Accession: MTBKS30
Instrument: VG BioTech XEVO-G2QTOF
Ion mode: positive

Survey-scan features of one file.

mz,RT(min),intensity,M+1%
171.092,5.41,8.7e2,-
1042.538,5.41,6.9e2,-
1193.468,5.41,6.7e2,-
549.196,5.41,8.5e2,-
1101.548,5.41,7.8e2,-
549.214,5.41,7.6e2,-
1006.514,5.41,7.2e2,-
1335.601,5.41,6.5e2,-
1192.940,5.41,8.9e2,-
1153.479,5.41,8.5e2,-
1202.944,5.41,5.8e2,-
505.272,5.42,1.5e3,-
590.280,5.42,1.3e3,-
1251.614,5.42,1.0e3,46
125.059,5.42,8.2e2,-
425.292,5.42,8.0e2,-
459.310,5.42,7.9e2,-
1050.445,5.42,6.3e2,-
558.287,5.42,1.7e3,36
1335.624,5.42,1.1e3,59
1336.619,5.42,8.3e2,-
1124.504,5.42,1.3e3,-
151.075,5.42,1.0e3,-
1352.588,5.42,9.3e2,-
784.410,5.42,8.5e2,-
1331.582,5.42,7.2e2,-
1119.556,5.42,1.4e3,-
1071.494,5.42,1.1e3,-
187.097,5.42,6.8e2,-
1332.606,5.42,7.9e2,32
1454.085,5.42,6.6e2,-
1251.631,5.43,1.4e3,-
750.381,5.43,1.2e3,-
455.264,5.43,1.0e3,31
483.305,5.43,6.4e2,-
437.253,5.43,6.2e2,-
398.141,5.43,5.8e2,-
1120.559,5.43,9.2e2,-
1169.454,5.43,6.5e2,89
1444.075,5.43,6.1e2,-
1331.600,5.43,5.9e2,-
1205.460,5.43,1.9e3,29
1271.647,5.43,1.8e3,-
1289.682,5.43,1.0e3,-
1371.606,5.43,8.5e2,-
671.349,5.43,5.9e2,-
1087.494,5.43,1.4e3,-
586.227,5.43,1.3e3,-
453.263,5.43,8.3e2,-
739.342,5.43,5.6e2,-
425.308,5.43,5.6e2,-
1193.448,5.43,9.4e2,37
551.230,5.43,9.0e2,-
1252.636,5.43,8.9e2,49
1335.608,5.43,8.2e2,49
409.169,5.43,6.1e2,-
408.259,5.43,6.1e2,-
1206.457,5.43,5.7e2,-
407.258,5.44,2.1e3,34
107.085,5.44,9.8e2,-
1168.435,5.44,6.6e2,-
1053.484,5.44,5.8e2,53
505.269,5.44,1.6e3,-
1068.472,5.44,1.1e3,-
1023.538,5.44,1.1e3,-
483.311,5.44,6.3e2,-
1289.639,5.44,1.3e3,-
533.230,5.44,1.0e3,-
435.251,5.44,8.8e2,-
1494.055,5.44,6.4e2,-
1072.490,5.44,5.9e2,60
586.237,5.44,1.1e3,-
1185.448,5.44,1.7e3,49
769.372,5.44,9.1e2,-
281.154,5.44,1.1e3,-
1153.473,5.44,8.9e2,44
1006.531,5.44,8.1e2,-
1106.496,5.44,7.2e2,-
533.221,5.45,1.8e3,-
1041.526,5.45,9.8e2,-
1088.482,5.45,7.1e2,108
1192.445,5.45,1.0e3,-
1493.065,5.45,9.4e2,-
1120.558,5.45,7.7e2,-
1087.447,5.45,5.6e2,-
1005.519,5.45,1.4e3,-
300.165,5.45,6.8e2,-
705.349,5.45,5.6e2,-
1202.952,5.45,1.0e3,-
124.083,5.45,9.0e2,-
567.211,5.45,8.7e2,27
1124.526,5.45,6.2e2,-
1351.619,5.45,1.1e3,-
709.386,5.45,6.7e2,-
1024.535,5.45,6.3e2,-
1167.438,5.46,1.7e3,-
1041.546,5.46,1.2e3,-
1454.085,5.46,8.1e2,-
1152.443,5.46,7.9e2,-
1452.578,5.46,7.0e2,-
